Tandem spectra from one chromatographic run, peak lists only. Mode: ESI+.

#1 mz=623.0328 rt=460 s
82.0287   16%
148.0077   19%
247.9370   19%
260.1629   41%
289.9380   22%
291.1850   17%
319.2188   24%
321.2440   16%
331.9568   18%
342.1855   16%
351.9769   18%
353.9525   26%
361.2223   19%
393.9738   35%
411.9859   16%
414.0356   21%
415.9789   16%
434.9650   17%
476.0020   28%
477.9910   18%
523.3632   22%
540.0045   92%
558.0156   57%
567.5134   18%
619.4311   17%
620.4460   26%
621.3738   18%
623.0323   100%

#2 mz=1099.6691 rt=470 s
87.0449   7%
171.1338   9%
189.0772   8%
189.1451   6%
341.2695   7%
359.2706   6%
360.2811   6%
379.1832   7%
385.2977   5%
409.4065   5%
457.3030   7%
474.2394   8%
553.3350   36%
554.3336   9%
555.3533   12%
555.4818   6%
564.3622   5%
569.3292   100%
569.3980   8%
570.3334   67%
570.4278   6%
571.3408   14%
575.3124   14%
575.4094   7%
576.3148   6%
588.3156   6%
617.5624   6%
769.5681   6%

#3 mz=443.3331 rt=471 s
85.0626   10%
86.0979   12%
102.0877   10%
118.0869   7%
123.0942   10%
124.9360   7%
161.1979   8%
181.1153   12%
184.0700   7%
202.1135   10%
207.0549   11%
218.2049   7%
237.1084   10%
265.2786   9%
273.0960   8%
283.2657   18%
284.2662   10%
299.1687   9%
299.9600   7%
300.2837   10%
340.3224   16%
341.3155   12%
342.3390   6%
377.2747   6%
384.3540   7%
424.3499   7%
440.4116   9%
443.3340   100%

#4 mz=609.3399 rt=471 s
115.0054   14%
121.0627   13%
155.0889   12%
262.2604   10%
270.1217   15%
272.1314   12%
279.1642   10%
314.2312   10%
315.0952   11%
322.2382   14%
322.2774   11%
323.2452   9%
329.1330   10%
329.2737   12%
332.2091   10%
365.3628   10%
373.2242   11%
379.1634   19%
381.3324   12%
426.1868   12%
489.2834   10%
531.3232   10%
567.4129   16%
606.3564   12%
606.4592   10%
607.3209   22%
607.7865   9%
609.3391   100%

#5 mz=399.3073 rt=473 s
54.0619   7%
108.1009   13%
133.0606   8%
133.0766   13%
134.0737   7%
137.0896   12%
159.1151   10%
174.1428   14%
184.0674   9%
195.1242   11%
204.0484   9%
222.9879   8%
223.1542   7%
227.2260   11%
229.1146   6%
269.2174   5%
289.9543   9%
299.2721   8%
308.1298   8%
311.2361   16%
313.0307   5%
343.1305   8%
354.3782   6%
355.3781   5%
359.2370   7%
380.2849   8%
399.3065   100%

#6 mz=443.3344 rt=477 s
124.9961   8%
125.9581   6%
144.0871   6%
169.9426   6%
177.0880   6%
180.0818   5%
222.8901   8%
225.0797   6%
226.2055   5%
247.1985   4%
266.1701   8%
268.1651   6%
279.1012   6%
283.2663   11%
284.2221   7%
300.2979   5%
329.8728   8%
333.1447   5%
337.2681   6%
340.3246   10%
350.2183   10%
365.1843   8%
397.3068   9%
437.5011   9%
440.2037   4%
441.3347   7%
441.4119   5%
443.3362   100%

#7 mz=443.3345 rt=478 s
146.9817   9%
168.0796   6%
169.0655   7%
171.7981   9%
175.0573   9%
175.1151   6%
182.9504   6%
191.1027   8%
220.0978   6%
223.1666   8%
229.1302   8%
235.1267   6%
251.0172   7%
257.0399   6%
283.2639   15%
285.9410   9%
310.3117   8%
327.2323   6%
334.1910   7%
338.2076   9%
341.3294   10%
351.2688   8%
365.3141   8%
372.8795   9%
388.1373   8%
390.2939   7%
425.4288   8%
443.3365   100%

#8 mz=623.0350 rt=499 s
97.0697   35%
117.0890   38%
127.0761   31%
154.8687   32%
181.1023   28%
199.9971   29%
243.0718   31%
264.2729   43%
268.9763   32%
282.2918   31%
288.2039   29%
289.9411   36%
312.3140   32%
313.1084   28%
322.1884   28%
331.9604   46%
353.2584   42%
353.9654   57%
413.9810   47%
455.9892   28%
457.9703   38%
476.0004   52%
507.6701   31%
521.2637   35%
540.0072   100%
558.0118   56%
568.3939   32%
623.0325   73%

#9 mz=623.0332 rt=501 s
104.9964   28%
229.9306   23%
259.1725   27%
262.1057   25%
264.2703   66%
265.2431   31%
270.0006   25%
274.9388   31%
279.0610   26%
308.9327   32%
311.7552   24%
311.9475   24%
312.1449   28%
313.2803   31%
351.9591   34%
366.3054   25%
393.9752   24%
455.9826   43%
476.0031   24%
476.9924   28%
477.9839   60%
497.2681   46%
540.0022   100%
550.8674   24%
558.0246   61%
559.0233   27%
620.3660   25%
623.0334   97%

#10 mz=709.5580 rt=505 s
353.2675   71%
354.2685   23%
355.2703   5%
377.2607   5%
378.3291   8%
379.2820   100%
379.3407   5%
380.2851   19%

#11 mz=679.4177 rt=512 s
147.0731   3%
177.1674   3%
181.1157   3%
209.1285   2%
220.1830   2%
267.1237   3%
268.1261   3%
269.1329   3%
292.1760   3%
301.1938   5%
309.8737   2%
319.2231   3%
324.1915   4%
325.2133   4%
325.2715   4%
347.2377   2%
353.2615   5%
353.3391   2%
367.1968   3%
379.2880   3%
381.2501   4%
401.2233   2%
401.2552   2%
434.1886   2%
676.5575   2%
677.3333   2%
677.4029   7%
679.4188   100%

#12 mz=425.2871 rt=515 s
95.0871   11%
97.0246   8%
109.0984   9%
153.0533   8%
164.1059   9%
173.1333   8%
177.0880   7%
182.0799   7%
184.0729   6%
184.8937   9%
199.1573   8%
202.7727   5%
235.1202   4%
269.0153   9%
282.1714   6%
301.1286   7%
311.2924   4%
326.3076   8%
327.3068   6%
327.3683   10%
335.2341   4%
343.1638   5%
420.8524   4%
421.1577   4%
423.2087   5%
423.3303   5%
423.3816   6%
425.2893   100%

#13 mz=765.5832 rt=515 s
184.0723   36%
185.0750   6%
341.3001   14%
405.2931   4%
409.2926   100%
410.2981   18%
411.2974   5%
625.5204   7%
627.5302   9%

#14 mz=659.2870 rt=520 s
126.0563   6%
175.1648   7%
185.0749   6%
208.0089   7%
217.1348   9%
221.1190   8%
225.1096   7%
242.2944   7%
262.2573   6%
264.8422   7%
265.0622   6%
276.1633   6%
284.2925   6%
301.1287   6%
330.2773   6%
366.4162   9%
387.3574   6%
391.1616   8%
421.1666   6%
457.1422   7%
489.2440   7%
551.3173   7%
582.2463   13%
601.4619   6%
618.3145   6%
637.5864   7%
639.3020   6%
659.2840   100%

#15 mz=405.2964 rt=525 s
110.0940   40%
120.0956   25%
121.0823   25%
121.1020   29%
123.1164   34%
125.0056   33%
151.0994   31%
167.0319   22%
182.0828   28%
184.0732   100%
184.2103   23%
196.0916   30%
209.1023   35%
211.0529   34%
222.2167   27%
264.2678   92%
264.3018   28%
265.2705   24%
267.0494   28%
267.2833   24%
293.1345   25%
347.9116   37%
357.2014   27%
359.3084   24%
382.7191   26%
386.3403   26%
392.0107   23%
403.3118   34%

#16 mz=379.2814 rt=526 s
116.9944   44%
119.0849   21%
125.0006   100%
137.8542   24%
149.0225   19%
156.1403   31%
159.0727   30%
159.0976   37%
160.0719   28%
167.1014   33%
172.0769   81%
172.1105   26%
174.0799   32%
184.0761   46%
185.0790   21%
186.0871   42%
206.1980   31%
214.0181   25%
214.1166   17%
242.1635   33%
264.2655   23%
264.2957   27%
265.2758   25%
290.0865   17%
321.3325   30%
335.2014   20%
351.2495   31%
377.3988   19%

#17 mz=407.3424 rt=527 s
79.0531   6%
130.9665   6%
143.1439   8%
147.1142   5%
152.9970   7%
158.9449   6%
174.9967   11%
175.0362   7%
177.1015   8%
182.0821   6%
184.0727   37%
186.0798   7%
187.0872   7%
190.0132   6%
192.0215   5%
193.1498   10%
195.0885   7%
196.1032   8%
197.0146   6%
197.1066   8%
237.1151   8%
264.2705   14%
277.2151   8%
336.3565   5%
342.2035   6%
342.2811   6%
405.2193   6%
407.3438   100%

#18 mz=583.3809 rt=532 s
101.0742   12%
109.1057   13%
115.0737   12%
137.1292   13%
143.1104   16%
167.9815   15%
175.0097   11%
239.1623   40%
250.1767   22%
258.8434   13%
271.2109   14%
283.2595   17%
357.1857   18%
385.2129   28%
386.2243   11%
397.3188   12%
397.3644   19%
398.3664   11%
410.3588   12%
413.2366   14%
421.2584   17%
437.3277   28%
438.3218   17%
439.3743   12%
479.0271   12%
547.4956   12%
564.3727   12%
583.3809   100%

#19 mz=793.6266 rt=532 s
60.9525   11%
94.0275   20%
124.0889   13%
164.0056   11%
178.1221   11%
184.0745   100%
185.0770   21%
219.1578   12%
221.1742   33%
222.1806   11%
236.1633   30%
236.2067   13%
240.9103   12%
250.1779   49%
250.2184   11%
266.1691   43%
267.1772   14%
362.3004   14%
406.2997   18%
407.2911   17%
408.3138   15%
409.3163   13%
605.5516   30%
606.5451   20%
607.5529   15%
654.5528   11%
759.4728   11%
790.5213   12%

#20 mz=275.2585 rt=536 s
69.0351   7%
124.1265   7%
130.0683   7%
133.0478   6%
133.0699   7%
142.0683   8%
146.0597   30%
146.1087   7%
147.0669   26%
149.0492   6%
149.0735   8%
160.0695   7%
160.9005   7%
175.0629   100%
176.0667   12%
177.0667   6%
178.0518   6%
186.0542   12%
186.8287   7%
188.0711   18%
189.0713   15%
192.0654   8%
202.0849   19%
203.0882   9%
204.0656   6%
231.2500   6%
256.1352   8%
259.1504   7%

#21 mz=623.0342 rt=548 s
88.0775   35%
154.0363   28%
155.8202   31%
167.1941   27%
183.1089   28%
184.0742   29%
195.0995   26%
239.2872   29%
252.2699   26%
264.2715   50%
265.2751   28%
274.0864   31%
282.2799   36%
283.2754   45%
283.3008   38%
290.0056   26%
393.9708   25%
399.2034   28%
413.9718   25%
414.1674   34%
455.9831   44%
457.0066   32%
477.9945   34%
540.0059   56%
558.0230   75%
602.3989   26%
615.1507   25%
623.0315   100%

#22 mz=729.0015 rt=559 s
104.1043   10%
157.1008   11%
175.0361   10%
176.1451   10%
184.0739   100%
185.0745   9%
186.1233   11%
198.9276   11%
215.1449   11%
244.1578   10%
253.2865   11%
254.8264   12%
267.2644   12%
271.1914   11%
291.3104   10%
313.2775   10%
395.2416   10%
403.3247   13%
430.2928   10%
455.2957   10%
509.2169   12%
586.5217   12%
589.5501   30%
590.5367   11%
591.5353   99%
592.5410   34%
713.5219   11%
726.5353   16%

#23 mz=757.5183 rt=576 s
184.0744   100%
185.0756   7%

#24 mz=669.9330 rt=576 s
87.0414   21%
118.0980   24%
132.1292   24%
177.1226   20%
185.1184   24%
186.1231   21%
200.1185   45%
203.1306   24%
216.1432   21%
229.1451   24%
233.1747   24%
255.1184   21%
258.1724   20%
261.1694   31%
264.2744   43%
276.1563   20%
277.2118   21%
282.2761   27%
286.1762   30%
384.3862   22%
399.2367   22%
447.3607   20%
561.3643   23%
622.1319   22%
631.6219   31%
650.4911   21%
667.4524   100%
669.9319   37%

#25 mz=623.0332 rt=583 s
100.0775   13%
106.0728   15%
109.1058   19%
120.0698   15%
135.0887   13%
151.1461   13%
185.9470   12%
194.0266   13%
248.9271   15%
252.2659   20%
264.1345   12%
264.2695   100%
265.2719   31%
282.2822   36%
283.2935   18%
312.9610   14%
373.9603   13%
393.9788   18%
394.9494   14%
415.9736   18%
465.3266   13%
477.9875   28%
540.0082   42%
541.0120   15%
542.0215   14%
558.0175   25%
620.1356   12%
623.0265   90%

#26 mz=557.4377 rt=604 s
87.0431   17%
97.1029   19%
123.0413   14%
165.1234   15%
169.1297   13%
174.1532   13%
203.0869   12%
213.0847   10%
245.0963   13%
264.2754   10%
266.2801   11%
269.3021   12%
278.1619   12%
283.0467   12%
284.2955   20%
300.1288   18%
317.2191   11%
415.2028   14%
469.3218   11%
480.2715   11%
491.3650   11%
496.3480   13%
498.3828   12%
499.2974   12%
499.3329   12%
513.3510   14%
554.3909   13%
557.4385   100%

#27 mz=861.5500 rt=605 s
205.1222   8%
219.1725   16%
415.1736   75%
416.1758   22%
417.1808   12%
471.2382   100%
472.2430   33%
473.2430   9%
527.3015   89%
528.3023   19%
529.3038   11%
563.2230   23%
581.2369   48%
582.2424   15%
583.2427   8%
583.3671   22%
619.2919   31%
620.2963   12%
637.3004   16%
638.3044   9%
639.4272   8%
675.3566   19%
676.3561   8%
693.3568   22%
731.4077   14%
732.4177   8%
787.4656   14%
861.5427   10%

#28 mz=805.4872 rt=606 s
86.0962   14%
109.1035   13%
112.0508   16%
117.0909   42%
118.0913   13%
146.9801   13%
157.1005   14%
173.1187   17%
184.0724   92%
191.8477   14%
215.1416   14%
233.1768   23%
349.2591   18%
393.1139   15%
415.1773   84%
416.1831   65%
429.2853   13%
471.2356   100%
527.2957   81%
528.2983   31%
529.3410   17%
563.2369   16%
564.2185   20%
582.1482   17%
619.2881   16%
663.6107   18%
675.3559   18%
731.4246   24%

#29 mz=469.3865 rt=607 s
88.0400   9%
125.0939   6%
126.1254   6%
150.0653   7%
162.9113   10%
190.2240   6%
210.8770   8%
214.9872   10%
242.2912   8%
254.2507   7%
270.2338   6%
282.2816   7%
302.8282   7%
303.1707   8%
309.1496   6%
312.2938   7%
315.2046   7%
324.3899   9%
326.3118   6%
328.2285   9%
330.2086   6%
352.2039   6%
423.3314   6%
425.3214   7%
450.2490   7%
467.2961   7%
467.5353   8%
469.3873   100%

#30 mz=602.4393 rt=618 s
55.8925   11%
87.0580   20%
99.0835   12%
123.9051   11%
133.0973   15%
198.1067   16%
207.0669   11%
215.0950   13%
225.0712   11%
229.0064   11%
233.1158   12%
244.1730   15%
267.0854   15%
269.1662   26%
286.2061   15%
333.1446   11%
361.2192   11%
389.2672   20%
415.2841   11%
433.2869   21%
487.3024   12%
488.2885   17%
490.3174   20%
599.4383   28%
599.5375   11%
599.6302   12%
600.4246   46%
602.4408   100%

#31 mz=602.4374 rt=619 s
105.0698   10%
107.0432   11%
149.0563   11%
177.1301   13%
181.1636   10%
269.1649   38%
285.2516   9%
287.1853   11%
297.1814   10%
313.2752   12%
321.1256   10%
360.1760   10%
361.2180   11%
388.2456   11%
411.3436   9%
432.2428   10%
433.2885   13%
433.3321   11%
444.3000   12%
473.3051   11%
488.2910   10%
490.3115   34%
571.0312   15%
598.5787   11%
599.4388   28%
600.4315   32%
600.4873   17%
602.4350   100%

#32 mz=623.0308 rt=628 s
81.0700   13%
167.1092   14%
211.0849   13%
250.2206   12%
264.2649   100%
265.2725   67%
266.2763   26%
266.3129   14%
282.2766   21%
286.1759   14%
287.1856   14%
287.9508   12%
289.9343   14%
292.9103   12%
300.2946   12%
387.2361   12%
415.9752   14%
445.2690   16%
477.9997   14%
540.0065   37%
541.0085   13%
604.5973   17%
619.3857   13%
619.4390   13%
619.9963   14%
620.3685   16%
621.4220   19%
623.0273   41%

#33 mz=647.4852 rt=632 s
87.0477   14%
109.0974   9%
121.1110   10%
122.1018   10%
191.1272   11%
252.2710   30%
260.1679   11%
262.2525   45%
263.3079   11%
264.2674   100%
264.3102   11%
265.2715   29%
276.2659   10%
279.2309   11%
280.2597   16%
282.2801   17%
282.3086   11%
319.1486   11%
336.2231   14%
351.2237   11%
437.3476   10%
481.0524   10%
581.3817   11%
587.1475   11%
645.4503   10%
645.4915   13%
645.5439   10%
647.4868   81%

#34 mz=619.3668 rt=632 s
121.9854   14%
187.1523   16%
246.9206   12%
247.9337   14%
249.9598   12%
251.1492   13%
254.9247   12%
264.2673   26%
267.9374   12%
286.3038   12%
331.9450   13%
331.9921   12%
351.9580   26%
362.3109   15%
399.1238   13%
447.2997   16%
449.3135   12%
477.9954   12%
491.3483   12%
495.3529   14%
500.3737   14%
507.2852   15%
540.0004   23%
560.5213   32%
579.3682   12%
617.4859   19%
617.5884   12%
619.3662   100%

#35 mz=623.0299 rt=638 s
93.0675   19%
134.9960   14%
137.1316   18%
183.0549   17%
212.0998   15%
212.9140   17%
213.0620   15%
251.9308   15%
252.9415   16%
264.2692   100%
265.2733   44%
268.2948   28%
282.2810   38%
283.2777   29%
321.2363   16%
340.3672   15%
381.2431   14%
392.0347   17%
393.9768   14%
416.9758   19%
479.0050   15%
511.2592   16%
540.0010   44%
604.6046   15%
620.5933   21%
621.0060   16%
621.3651   27%
623.0350   23%

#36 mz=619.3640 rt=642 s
89.0595   33%
184.8909   27%
202.9538   30%
232.7971   24%
240.1362   23%
252.3000   23%
255.2323   33%
264.1824   26%
264.2676   89%
281.0738   35%
282.2769   29%
323.1737   32%
330.2049   29%
380.3275   31%
413.9847   25%
417.3566   30%
481.9896   24%
540.0183   26%
559.3353   30%
559.5328   24%
560.5206   26%
561.5489   28%
583.6550   24%
612.3181   27%
616.4795   27%
616.5715   45%
617.3061   32%
619.3640   100%

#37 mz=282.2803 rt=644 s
103.0504   12%
118.0676   12%
134.0986   11%
146.0605   25%
150.1362   11%
154.0660   18%
158.0816   14%
165.8911   13%
166.0652   14%
170.0588   15%
174.0566   23%
175.0716   19%
176.0689   10%
183.0687   13%
186.0534   100%
186.0790   12%
199.0638   13%
212.0681   12%
213.0827   22%
214.0883   15%
215.0925   12%
216.0995   10%
220.8800   10%
226.0844   40%
229.0670   12%
240.1091   11%
255.2996   11%
256.1610   10%

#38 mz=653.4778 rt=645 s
105.0722   17%
135.1143   12%
171.1164   14%
201.1659   11%
252.2788   12%
264.2704   100%
265.2731   26%
266.2717   24%
267.2877   12%
281.1881   12%
282.2776   21%
284.2896   15%
292.2957   15%
317.2133   22%
318.2019   14%
323.1855   13%
339.1957   13%
341.3041   13%
373.2411   12%
386.1818   16%
441.1356   11%
475.9530   14%
561.3701   15%
589.4535   13%
614.6294   12%
632.6292   19%
650.6039   12%
653.4753   47%

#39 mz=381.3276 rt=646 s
140.1444   8%
148.9649   9%
158.0841   32%
159.0933   9%
169.9070   8%
171.0878   9%
171.0970   9%
171.1019   13%
172.0905   20%
175.1366   8%
185.1095   8%
186.1128   9%
198.9787   8%
227.1551   11%
241.1519   11%
256.9003   10%
259.1706   8%
264.0771   9%
282.1960   8%
312.3221   10%
324.3265   9%
328.3019   9%
340.3027   7%
340.3613   9%
341.3669   8%
350.4132   8%
368.1548   8%
381.3269   100%

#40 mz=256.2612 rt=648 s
86.0062   7%
128.0464   8%
129.0719   6%
130.0734   8%
130.0796   13%
146.0596   42%
147.0695   9%
156.0614   7%
160.0748   7%
172.0777   6%
174.0514   11%
175.0638   47%
175.1155   6%
176.0760   11%
184.1114   6%
185.2297   7%
185.9745   8%
186.0551   100%
187.0542   9%
188.0268   7%
188.0734   19%
189.0757   10%
192.0633   7%
198.0963   7%
200.0685   8%
201.0882   9%
202.0887   8%
203.0907   9%

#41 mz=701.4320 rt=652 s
115.0741   14%
120.9714   11%
137.1065   8%
204.1317   7%
210.2000   6%
221.9482   6%
230.0946   6%
264.2660   14%
265.2779   6%
282.2694   6%
295.2737   7%
310.1828   8%
310.3123   8%
313.2044   8%
335.2209   7%
371.1625   7%
371.2276   7%
491.4952   7%
518.5052   6%
520.3899   7%
520.5078   9%
530.6794   7%
557.4916   6%
605.5540   19%
637.4431   7%
685.3885   6%
698.4561   10%
701.4310   100%

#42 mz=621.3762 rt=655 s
82.0626   20%
89.0781   20%
105.9865   24%
111.1142   19%
145.1218   23%
210.8940   20%
246.9731   20%
252.2745   23%
263.1944   24%
264.2677   68%
265.2740   22%
282.2798   22%
291.7847   20%
313.1796   100%
313.8398   20%
314.1777   44%
318.1614   23%
391.0154   19%
398.9680   22%
455.9836   28%
540.0101   60%
553.3864   64%
554.3931   59%
618.3875   21%
618.5816   46%
619.3643   92%
619.4437   20%
619.5903   37%

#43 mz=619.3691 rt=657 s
216.8396   20%
216.9216   17%
236.1583   18%
252.0167   22%
255.2299   16%
264.2694   21%
265.2720   21%
277.1758   15%
313.1783   41%
314.1828   15%
336.9989   21%
385.3344   20%
401.6942   19%
451.3846   26%
510.2633   19%
527.4554   16%
534.9874   16%
549.3448   15%
553.3887   52%
554.3959   22%
600.6202   17%
601.6047   17%
616.4489   16%
616.5032   16%
616.5732   26%
617.4114   19%
617.4562   26%
619.3674   100%

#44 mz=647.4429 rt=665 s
78.0453   11%
86.0594   11%
96.0793   11%
113.1308   10%
121.0978   12%
185.0804   11%
195.0689   11%
197.0702   10%
204.9896   13%
211.0619   12%
252.2655   10%
264.2688   100%
265.2691   32%
282.2803   31%
283.2849   11%
302.8214   10%
343.0461   11%
355.1686   12%
390.8748   10%
403.3045   10%
423.1680   10%
436.2922   10%
479.2403   12%
535.3145   10%
537.3342   13%
589.4374   10%
590.3548   11%
647.4347   28%

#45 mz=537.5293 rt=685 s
93.0673   12%
146.0884   9%
149.0450   11%
155.0292   10%
211.0210   10%
235.2265   11%
237.2613   13%
239.0897   9%
240.0928   11%
250.2525   11%
259.9185   10%
262.2512   31%
262.2917   12%
263.2580   11%
264.2697   54%
265.2773   19%
280.2623   16%
281.0516   20%
281.2953   16%
282.2774   100%
282.3334   9%
283.2790   24%
284.3006   15%
290.1029   10%
299.0618   23%
299.2996   12%
415.0364   11%
476.4148   10%

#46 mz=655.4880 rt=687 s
117.0928   13%
133.0854   9%
163.1127   11%
185.1905   12%
207.0630   12%
208.8891   7%
254.8315   8%
264.2679   9%
269.8235   11%
303.1696   8%
308.3312   7%
311.1229   9%
314.2724   8%
314.7766   7%
317.2112   13%
380.4039   11%
399.2730   8%
417.2618   9%
439.2039   8%
482.9661   9%
495.2609   18%
531.3580   10%
532.9675   8%
535.4347   12%
546.3759   17%
590.4875   8%
607.3757   8%
655.4789   100%

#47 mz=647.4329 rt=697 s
157.1234   8%
166.0551   7%
178.1614   6%
200.0959   6%
207.1015   6%
242.2888   6%
247.2335   8%
251.1528   7%
252.2460   6%
252.2643   6%
261.1742   9%
262.2562   19%
264.2676   100%
265.2778   17%
273.1825   8%
280.2542   8%
282.2814   20%
283.2831   14%
319.2025   10%
354.2334   8%
380.2745   7%
414.2610   10%
580.4628   7%
608.4237   8%
631.7738   8%
632.6285   7%
644.6472   9%
647.4300   37%

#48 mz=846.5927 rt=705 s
87.0414   17%
95.0999   10%
144.1182   7%
176.0132   8%
189.0745   8%
211.0852   8%
258.1504   18%
259.1443   9%
260.1649   100%
261.1665   21%
262.1739   9%
321.2831   8%
330.2019   8%
377.2680   9%
424.1709   8%
495.9772   9%
517.9700   9%
586.4304   7%
609.3518   8%
623.4169   8%
715.3073   8%
740.9457   8%
775.6580   9%
777.6146   7%
779.0232   8%
783.5818   9%
786.5146   8%
844.0474   8%

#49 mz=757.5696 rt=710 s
95.0824   10%
99.0797   9%
101.0962   10%
146.9768   10%
181.0008   9%
184.0381   11%
184.0743   100%
184.1094   12%
185.0744   10%
202.7787   8%
203.1270   12%
231.2019   8%
315.2222   8%
339.2867   9%
419.3048   8%
432.2247   8%
515.3809   8%
531.9106   11%
562.3821   8%
566.5287   8%
573.5028   10%
574.4899   12%
645.4609   8%
645.5423   8%
649.4321   8%
657.7869   8%
697.4832   8%
757.5708   31%

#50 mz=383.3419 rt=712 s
83.0889   7%
87.0451   5%
128.1090   4%
144.0848   3%
158.0818   9%
159.0892   9%
171.0894   13%
172.0999   5%
173.1085   5%
176.1240   5%
177.0009   4%
185.1075   4%
200.1266   4%
204.2504   6%
207.0354   6%
215.0953   6%
227.1574   4%
233.2224   4%
236.0877   4%
266.1509   5%
283.2279   5%
287.1623   5%
324.3223   4%
340.2540   5%
341.1949   4%
374.4047   5%
381.6668   5%
383.3423   100%

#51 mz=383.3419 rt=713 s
105.1087   4%
126.1390   5%
128.1113   4%
147.0419   3%
158.0854   10%
159.0891   5%
171.0919   3%
172.0986   6%
185.0048   3%
186.0960   4%
186.1313   3%
191.1080   3%
196.1087   4%
199.0986   3%
207.0555   3%
232.1580   3%
233.0645   4%
237.0906   4%
246.2405   4%
283.1443   3%
285.2320   3%
298.2247   3%
300.2018   4%
311.2647   3%
324.3314   6%
344.0338   3%
366.3214   3%
383.3422   100%

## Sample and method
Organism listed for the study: Homo sapiens
Mass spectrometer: maXis
Preparation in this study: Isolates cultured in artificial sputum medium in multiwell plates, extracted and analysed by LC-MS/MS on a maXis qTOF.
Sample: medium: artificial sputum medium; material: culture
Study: CF Strains ASM Media
Repository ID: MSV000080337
